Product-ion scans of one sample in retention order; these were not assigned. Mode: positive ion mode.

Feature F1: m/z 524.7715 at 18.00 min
371.1001 32
355.0686 23
184.0726 100
95.0847 30
81.0692 26
77.0376 35
71.0850 23
59.0597 74
57.0689 42
55.0533 26

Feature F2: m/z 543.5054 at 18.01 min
371.1005 29
355.0693 26
184.0727 100
95.0848 27
81.0693 24
77.0379 34
71.0849 24
59.0596 74
57.0689 41
55.0533 25

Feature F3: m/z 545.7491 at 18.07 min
223.0742 16
184.0724 23
179.0845 23
167.0848 18
121.0501 31
94.0647 22
77.0380 23
71.0849 19
59.0597 100
57.0689 35

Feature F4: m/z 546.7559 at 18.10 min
184.0723 21
179.0845 21
178.0773 19
167.0846 18
121.0503 28
94.0647 19
77.0377 22
71.0849 18
59.0597 100
57.0688 32

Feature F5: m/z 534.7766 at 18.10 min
371.1001 29
184.0726 100
136.0608 29
95.0847 30
81.0692 25
77.0378 35
71.0848 25
59.0597 74
57.0689 46
55.0534 28

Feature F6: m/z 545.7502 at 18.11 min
184.0726 20
179.0847 23
178.0768 17
167.0846 16
121.0504 28
94.0647 19
77.0378 20
71.0850 19
59.0597 100
57.0690 32

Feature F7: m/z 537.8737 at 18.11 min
371.1004 27
184.0726 100
136.0607 30
95.0847 32
81.0692 26
77.0377 36
71.0850 25
59.0597 71
57.0689 47
55.0534 25

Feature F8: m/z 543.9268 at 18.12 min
223.0741 17
184.0724 22
179.0847 24
167.0846 19
121.0502 29
94.0646 20
77.0378 23
71.0850 21
59.0597 100
57.0689 38

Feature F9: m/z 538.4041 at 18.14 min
371.1001 30
184.0727 100
136.0610 44
95.0847 34
81.0693 26
77.0378 37
71.0850 26
59.0597 75
57.0689 49
55.0534 29

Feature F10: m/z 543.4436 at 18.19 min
256.2630 15
184.0723 16
179.0847 21
167.0847 16
121.0502 28
94.0646 18
77.0379 18
71.0850 18
59.0597 100
57.0689 31

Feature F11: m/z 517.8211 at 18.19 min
371.1005 31
184.0727 100
136.0610 48
95.0848 34
81.0693 28
77.0378 40
71.0850 26
59.0597 83
57.0690 48
55.0534 30

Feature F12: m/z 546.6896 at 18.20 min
311.2934 16
184.0726 19
179.0848 19
167.0845 16
121.0502 26
94.0646 19
77.0376 18
71.0850 19
59.0597 100
57.0688 31

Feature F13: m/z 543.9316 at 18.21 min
223.0742 17
184.0724 19
179.0848 24
167.0847 18
121.0501 25
94.0646 23
77.0379 24
71.0850 20
59.0597 100
57.0689 33

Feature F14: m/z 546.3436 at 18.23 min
311.2935 18
184.0723 19
179.0847 21
178.0769 18
121.0504 30
94.0646 23
77.0379 22
71.0850 21
59.0597 100
57.0689 35

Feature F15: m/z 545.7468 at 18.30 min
311.2933 23
184.0726 16
179.0846 21
178.0770 16
121.0505 26
94.0647 20
77.0377 21
71.0850 17
59.0597 100
57.0689 33

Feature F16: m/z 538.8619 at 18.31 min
371.1001 30
355.0690 29
184.0726 100
95.0848 32
81.0693 28
77.0379 41
71.0850 30
59.0598 90
57.0690 53
55.0533 29

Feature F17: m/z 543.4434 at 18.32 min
311.2939 24
270.3145 17
179.0848 25
167.0847 18
121.0505 30
94.0646 18
77.0380 22
71.0850 18
59.0598 100
57.0691 30

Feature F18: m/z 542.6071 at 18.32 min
371.1004 31
355.0694 27
184.0727 100
95.0848 35
81.0694 28
77.0378 41
71.0850 31
59.0597 93
57.0690 55
55.0534 33

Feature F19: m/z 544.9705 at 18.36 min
311.2933 18
223.0741 17
184.0726 18
179.0847 20
167.0847 17
121.0503 26
94.0647 19
77.0379 21
59.0597 100
57.0691 28

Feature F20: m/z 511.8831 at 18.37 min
371.1004 35
355.0693 25
184.0727 100
95.0847 37
81.0692 29
77.0380 41
71.0850 30
59.0597 90
57.0690 57
55.0534 32

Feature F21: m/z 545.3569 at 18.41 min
270.3145 18
223.0743 17
179.0848 20
167.0846 18
121.0502 25
94.0646 19
77.0377 22
71.0850 20
59.0598 100
57.0689 34

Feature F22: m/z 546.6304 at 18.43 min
270.3146 19
223.0750 16
179.0846 20
167.0847 19
121.0503 27
94.0646 20
77.0378 21
71.0849 17
59.0598 100
57.0690 32

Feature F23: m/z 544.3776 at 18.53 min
371.1003 41
184.0728 100
95.0847 38
83.0851 29
81.0692 33
77.0379 43
71.0850 36
59.0597 98
57.0689 62
55.0534 33

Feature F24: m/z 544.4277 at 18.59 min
371.1003 40
184.0726 100
95.0848 38
81.0693 32
77.0379 52
71.0850 33
59.0597 96
57.0689 60
55.0534 36
45.0325 29

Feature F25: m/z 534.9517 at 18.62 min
371.1003 43
355.0692 33
184.0727 100
95.0849 38
81.0693 35
77.0379 49
71.0850 37
59.0597 93
57.0690 63
55.0534 38

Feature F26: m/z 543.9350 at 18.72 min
270.3151 19
195.0820 18
179.0848 24
167.0849 21
121.0504 32
94.0647 24
77.0380 26
71.0850 17
59.0598 100
57.0689 37

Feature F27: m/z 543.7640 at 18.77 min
284.3305 15
223.0745 16
179.0848 22
167.0847 18
121.0503 29
94.0648 23
77.0379 21
71.0850 20
59.0598 100
57.0690 27

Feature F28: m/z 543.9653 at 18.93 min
284.3307 16
223.0742 16
179.0848 22
178.0771 16
121.0503 24
94.0648 23
77.0379 26
71.0849 17
59.0598 100
57.0689 32

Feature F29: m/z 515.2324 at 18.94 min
371.1008 44
355.0689 36
184.0725 75
95.0847 32
81.0692 30
77.0379 52
71.0849 29
59.0597 100
57.0689 54
55.0534 37

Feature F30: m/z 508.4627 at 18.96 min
371.1000 47
355.0689 36
184.0725 69
95.0848 30
77.0378 52
71.0851 30
59.0597 100
57.0689 58
55.0534 34
45.0326 28

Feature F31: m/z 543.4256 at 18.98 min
371.1001 45
355.0690 38
184.0725 71
95.0847 33
81.0693 29
77.0378 56
59.0597 100
57.0690 57
55.0534 35
45.0325 29

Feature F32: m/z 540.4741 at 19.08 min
223.0741 16
179.0846 22
178.0771 16
167.0850 19
121.0502 27
94.0647 22
77.0378 20
71.0851 18
59.0598 100
57.0689 33

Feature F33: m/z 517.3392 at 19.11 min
371.1001 50
355.0688 36
184.0726 65
95.0847 31
77.0378 52
71.0850 30
59.0598 100
57.0690 52
55.0533 35
45.0326 30

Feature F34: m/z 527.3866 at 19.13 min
223.0742 17
179.0848 23
178.0771 18
167.0846 20
121.0500 27
94.0647 22
77.0377 21
71.0850 17
59.0597 100
57.0688 31

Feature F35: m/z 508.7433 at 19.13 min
371.1003 45
355.0689 34
184.0726 59
95.0848 31
81.0694 29
77.0378 47
59.0597 100
57.0689 51
55.0534 31
45.0326 28

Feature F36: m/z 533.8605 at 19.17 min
371.1004 45
355.0690 34
184.0726 61
95.0848 32
81.0694 28
77.0379 51
59.0598 100
57.0690 56
55.0534 35
45.0326 28

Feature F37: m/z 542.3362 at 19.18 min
371.1001 15
195.0827 16
179.0849 23
178.0771 15
167.0845 19
121.0504 29
94.0647 22
77.0379 24
59.0598 100
57.0690 31

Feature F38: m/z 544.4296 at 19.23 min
371.1007 46
355.0695 32
184.0728 52
95.0847 30
77.0380 46
71.0851 28
59.0598 100
57.0689 51
55.0534 32
45.0326 27

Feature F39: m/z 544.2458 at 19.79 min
371.1004 49
355.0692 39
184.0725 40
80.9471 29
77.0380 54
71.0851 28
59.0598 100
57.0691 54
55.0535 29
45.0327 29

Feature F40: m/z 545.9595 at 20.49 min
327.3807 23
326.3774 100
304.2994 27
214.2520 14
121.0502 16
119.0597 17
94.0648 17
76.9970 13
59.0598 59
57.0690 16

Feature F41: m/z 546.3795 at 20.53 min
327.3811 25
326.3775 100
304.2992 22
214.2522 11
121.0503 16
119.0595 16
94.0649 16
76.9969 12
59.0599 51
57.0690 17

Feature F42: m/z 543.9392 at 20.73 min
327.3811 23
326.3779 100
304.2992 10
214.2521 10
121.0504 10
119.0598 11
94.0649 11
76.9970 9
59.0599 37
57.0690 12

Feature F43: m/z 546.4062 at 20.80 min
327.3812 22
326.3779 100
304.2996 7
214.2523 11
121.0504 10
119.0598 11
94.0648 10
76.9970 9
59.0599 35
57.0690 12

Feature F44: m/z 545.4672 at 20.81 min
327.3812 24
326.3780 100
304.2993 7
214.2524 9
121.0505 11
119.0598 11
94.0648 10
76.9969 9
59.0599 34
57.0691 11

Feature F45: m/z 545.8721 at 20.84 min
327.3809 24
326.3777 100
304.2994 7
214.2522 10
121.0503 12
119.0597 10
94.0648 11
76.9970 9
59.0599 33
57.0692 11

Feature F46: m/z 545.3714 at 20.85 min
327.3810 23
326.3777 100
214.2523 10
212.1172 7
121.0503 9
119.0596 10
94.0650 11
76.9971 9
59.0599 31
57.0690 10

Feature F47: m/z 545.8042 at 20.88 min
327.3810 23
326.3777 100
214.2522 10
212.1176 7
121.0504 10
119.0598 11
94.0649 9
76.9970 9
59.0599 33
57.0691 11

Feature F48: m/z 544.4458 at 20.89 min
327.3810 24
326.3779 100
214.2524 9
212.1176 6
121.0505 12
119.0598 11
94.0649 9
76.9970 9
59.0599 32
57.0691 12

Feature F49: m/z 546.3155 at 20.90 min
327.3812 24
326.3778 100
214.2522 9
179.0849 6
121.0504 9
119.0598 9
94.0648 9
76.9970 9
59.0599 30
57.0691 12

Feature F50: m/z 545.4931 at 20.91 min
327.3813 23
326.3779 100
214.2525 9
212.1172 7
121.0505 10
119.0598 10
94.0648 9
76.9970 8
59.0599 29
57.0691 11

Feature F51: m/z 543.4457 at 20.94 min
327.3814 24
326.3780 100
214.2525 9
179.0850 6
121.0504 11
119.0597 10
94.0649 9
76.9971 9
59.0599 31
57.0691 10

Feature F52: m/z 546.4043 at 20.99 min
327.3810 23
326.3777 100
214.2522 9
212.1173 6
121.0505 10
119.0597 10
94.0649 9
76.9970 8
59.0599 27
57.0691 11

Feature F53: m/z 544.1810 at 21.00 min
327.3808 23
326.3774 100
214.2521 7
179.0849 6
121.0504 11
119.0597 9
94.0647 10
76.9969 9
59.0598 28
57.0690 11

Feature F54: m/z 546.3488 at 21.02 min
327.3806 23
326.3774 100
214.2520 8
212.1172 6
121.0504 9
119.0598 10
94.0649 8
76.9969 9
59.0598 28
57.0690 11

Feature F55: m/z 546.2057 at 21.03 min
327.3812 24
326.3776 100
214.2521 9
212.1174 7
121.0503 9
119.0597 10
94.0649 9
76.9970 9
59.0599 28
57.0690 11

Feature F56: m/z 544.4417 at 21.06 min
327.3804 22
326.3775 100
214.2524 7
121.0504 11
119.0597 10
94.0648 10
77.0380 6
76.9970 8
59.0598 27
57.0689 12

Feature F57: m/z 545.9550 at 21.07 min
327.3808 22
326.3774 100
214.2523 9
212.1173 7
121.0504 10
119.0596 10
94.0647 9
76.9970 10
59.0599 30
57.0690 12

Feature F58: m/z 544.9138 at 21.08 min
327.3811 23
326.3778 100
214.2523 8
212.1174 6
121.0504 11
119.0596 10
94.0649 11
76.9970 8
59.0599 29
57.0691 12

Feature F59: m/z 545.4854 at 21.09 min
327.3807 22
326.3776 100
214.2524 8
121.0504 11
119.0597 11
94.0648 9
77.0379 7
76.9970 9
59.0598 30
57.0690 12

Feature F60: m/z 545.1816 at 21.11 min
327.3808 21
326.3777 100
214.2523 9
212.1175 7
121.0504 10
119.0597 11
94.0648 10
76.9970 11
59.0599 28
57.0691 12

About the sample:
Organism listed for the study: Water
Material: river water passive sampler extract
Method: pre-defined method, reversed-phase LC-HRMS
